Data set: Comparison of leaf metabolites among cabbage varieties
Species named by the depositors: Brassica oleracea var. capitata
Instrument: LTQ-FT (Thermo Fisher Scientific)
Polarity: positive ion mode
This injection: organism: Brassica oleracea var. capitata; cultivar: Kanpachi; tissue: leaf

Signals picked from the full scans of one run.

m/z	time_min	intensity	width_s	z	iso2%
224.185	16.43	1.3e4	11	-	-
198.185	16.43	1.1e4	30	-	-
1140.654	16.43	6.8e3	18	-	-
239.212	16.43	6.7e3	35	-	-
207.159	16.43	5.4e3	13	-	-
470.356	16.46	2.0e4	35	-	-
541.281	16.46	1.7e4	39	-	-
381.035	16.50	2.1e4	9	-	-
379.029	16.50	8.0e3	71	-	-
267.236	16.50	7.1e3	63	-	-
324.207	16.55	9.5e3	34	-	-
376.042	16.58	3.7e4	89	-	-
987.462	16.58	3.0e4	12	2	-
378.017	16.58	4.6e3	17	-	-
963.376	16.61	4.4e4	9	1	-
709.198	16.61	2.0e4	8	-	-
733.155	16.61	1.9e4	8	-	-
382.029	16.61	1.7e4	33	-	-
308.000	16.61	1.2e4	28	-	-
1101.736	16.61	8.3e3	28	-	-
1101.761	16.61	5.3e3	14	-	-
266.232	16.64	4.1e4	43	-	-
356.110	16.64	1.6e4	8	-	-
372.126	16.64	1.2e4	12	-	-
372.120	16.64	8.3e3	10	-	-
726.241	16.64	8.3e3	8	-	-
612.289	16.64	8.1e3	44	-	-
143.118	16.67	7.9e3	21	-	-
223.471	16.67	7.7e3	11	-	-
235.184	16.70	1.4e4	17	-	-
236.186	16.70	5.9e3	21	-	-
470.356	16.82	2.3e4	26	-	-
610.273	16.82	1.5e4	29	-	-
195.087	16.82	1.2e4	87	-	-
1125.683	16.82	1.1e4	28	-	-
469.339	16.82	6.8e3	28	-	-
609.302	16.86	2.0e4	132	1	-
1146.753	16.86	1.9e4	17	-	-
1119.649	16.86	1.0e4	52	-	-
607.264	16.86	7.8e3	46	-	-
469.353	16.89	4.2e4	15	-	-
540.594	16.89	9.6e3	24	-	-
834.408	16.89	8.4e3	15	-	-
1118.763	16.93	6.0e3	26	-	-
266.232	16.96	3.6e4	16	-	-
205.094	17.04	4.5e4	9	1	-
1124.680	17.04	2.9e4	26	-	-
377.038	17.07	1.9e4	82	-	-
380.022	17.07	1.6e4	210	-	-
224.012	17.07	9.0e3	17	-	-
857.200	17.13	3.6e4	7	-	-
223.465	17.13	9.1e3	18	-	-
369.119	17.19	4.1e4	10	-	-
249.206	17.19	3.4e4	10	-	-
817.194	17.19	3.2e4	12	-	-
834.155	17.19	2.8e4	10	-	-
555.052	17.19	2.7e4	22	-	-
1495.807	17.19	1.8e4	100	-	-
198.185	17.19	1.1e4	38	-	-
223.462	17.19	7.9e3	18	-	-
1282.261	17.24	3.5e4	9	-	-
914.103	17.24	3.3e4	10	-	-
1185.277	17.24	3.2e4	9	-	-
498.169	17.24	2.8e4	12	-	-
834.182	17.24	2.5e4	9	-	-
931.127	17.24	1.9e4	10	-	-
1379.241	17.24	1.7e4	9	-	-
544.014	17.27	3.9e4	18	-	-
931.162	17.27	2.0e4	10	-	-
466.070	17.27	1.4e4	10	-	-
817.212	17.27	1.3e4	14	-	-
1034.445	17.31	3.2e4	14	2	-
483.106	17.31	2.9e4	16	-	-
948.210	17.31	2.6e4	12	-	-
1074.367	17.31	1.8e4	16	-	-
483.131	17.31	1.6e4	10	-	-
308.000	17.34	1.2e4	48	-	-
224.185	17.40	1.2e4	9	-	-
376.042	17.45	3.4e4	34	-	-
1146.752	17.45	2.6e4	17	-	-
236.182	17.45	1.5e4	56	-	-
469.353	17.49	3.4e4	11	-	-
1119.767	17.52	7.0e3	29	-	-
469.353	17.59	3.2e4	11	-	-
610.295	17.59	1.1e4	17	-	-
566.187	17.59	9.6e3	13	-	-
378.017	17.59	6.0e3	28	-	-
377.046	17.62	6.3e3	11	-	-
730.255	17.68	2.5e4	7	-	-
988.470	17.68	1.7e4	9	-	-
382.029	17.68	1.5e4	9	-	-
493.117	17.68	1.4e4	9	-	-
1119.646	17.68	1.1e4	28	-	-
834.909	17.68	7.5e3	24	-	-
607.264	17.71	1.4e4	23	-	-
434.202	17.74	3.7e4	6	-	-
1124.680	17.74	3.6e4	72	-	-
541.280	17.74	1.3e4	44	-	-
1140.656	17.74	1.1e4	20	-	-
381.035	17.78	2.2e4	38	-	-
551.852	17.78	1.2e4	34	-	-
819.416	17.78	9.5e3	26	-	-
235.173	17.78	6.6e3	90	-	-
376.020	17.78	5.0e3	27	-	-
610.273	17.81	1.4e4	68	-	-
324.207	17.81	1.0e4	38	-	-
198.185	17.81	9.5e3	9	-	-
199.029	17.85	1.1e4	29	-	-
224.185	17.90	1.4e4	29	-	-
551.330	17.90	5.2e3	26	-	-
1101.763	17.90	4.8e3	34	-	-
1146.752	17.93	2.8e4	32	-	-
391.284	17.97	8.5e3	69	-	-
810.452	18.00	8.3e3	42	-	-
1147.756	18.03	1.7e4	44	-	-
811.439	18.03	6.6e3	45	-	-
469.339	18.03	5.6e3	26	-	-
376.042	18.07	3.3e4	11	-	-
1121.730	18.07	1.3e4	49	-	-
309.997	18.07	1.1e4	19	-	-
469.353	18.12	4.0e4	57	-	-
470.357	18.12	2.2e4	63	-	-
625.275	18.12	1.8e4	81	-	-
376.134	18.12	4.6e3	11	-	-
378.039	18.15	3.6e4	34	-	-
541.281	18.15	1.8e4	24	-	-
249.206	18.15	1.5e4	43	-	-
610.260	18.18	1.9e4	83	-	-
1125.684	18.18	1.2e4	68	-	-
198.185	18.18	1.0e4	23	-	-
266.232	18.21	4.1e4	112	-	-
386.041	18.21	3.7e4	10	-	-
1139.651	18.21	1.5e4	22	-	-
143.118	18.21	7.4e3	44	-	-
540.593	18.21	6.8e3	36	3	-
386.055	18.25	1.8e4	8	-	-
406.164	18.25	1.8e4	10	-	-
294.263	18.25	1.2e4	50	-	-
611.214	18.25	7.4e3	21	-	-
381.035	18.28	2.1e4	14	-	-
224.185	18.28	1.5e4	13	-	-
198.185	18.28	1.2e4	42	-	-
142.097	18.31	6.5e3	16	-	-
356.134	18.36	3.0e4	7	-	-
355.099	18.36	1.7e4	14	-	-
249.206	18.36	1.4e4	16	-	-
355.094	18.36	1.4e4	14	-	-
610.211	18.36	1.3e4	65	-	-
612.289	18.36	9.8e3	28	-	-
294.263	18.36	9.6e3	22	-	-
540.603	18.39	6.9e3	21	-	-
406.164	18.42	2.0e4	10	-	-
376.042	18.45	3.4e4	22	-	-
811.400	18.45	2.1e4	66	-	-
224.185	18.45	1.6e4	15	-	-
441.106	18.45	8.8e3	9	-	-
810.955	18.45	7.7e3	68	-	-
610.305	18.45	7.5e3	92	-	-
224.011	18.45	5.7e3	18	-	-
1101.767	18.45	5.1e3	20	-	-
527.126	18.48	4.5e4	7	-	-
612.208	18.48	2.4e4	107	-	-
441.087	18.48	2.1e4	9	-	-
441.094	18.48	2.0e4	11	-	-
1102.739	18.48	7.1e3	23	-	-
376.020	18.48	5.6e3	29	-	-
611.264	18.48	5.2e3	24	-	-
308.000	18.51	1.3e4	20	-	-
266.235	18.51	5.4e3	30	-	-
388.254	18.59	2.9e4	9	-	-
249.206	18.59	1.7e4	16	-	-
607.264	18.59	8.1e3	30	-	-
609.234	18.59	7.7e3	20	-	-
378.017	18.59	3.6e3	11	-	-
378.040	18.62	3.6e4	16	-	-
387.128	18.62	3.2e4	9	-	-
811.902	18.65	1.2e4	81	-	-
1049.451	18.72	2.1e4	11	2	-
224.185	18.72	1.7e4	13	-	-
501.060	18.72	1.6e4	9	-	-
574.025	18.72	1.4e4	11	-	-
532.998	18.72	1.1e4	9	-	-
549.042	18.75	1.8e4	9	-	-
479.063	18.75	1.6e4	9	-	-
391.284	18.75	1.1e4	26	-	-
497.117	18.75	1.1e4	17	-	-
1118.764	18.75	1.1e4	44	1	-
399.104	18.75	9.7e3	11	-	-
142.097	18.75	8.1e3	21	-	-
818.873	18.75	6.3e3	17	-	-
235.183	18.84	4.2e4	9	-	-
381.035	18.84	2.6e4	35	-	-
382.029	18.84	1.7e4	19	-	-
143.118	18.84	7.2e3	11	-	-
379.043	18.84	6.5e3	32	-	-
224.185	18.90	1.3e4	13	-	-
610.296	18.90	1.2e4	11	-	-
266.228	18.90	7.0e3	107	-	-
611.263	18.90	4.8e3	13	-	-
495.113	18.94	1.2e4	39	-	-
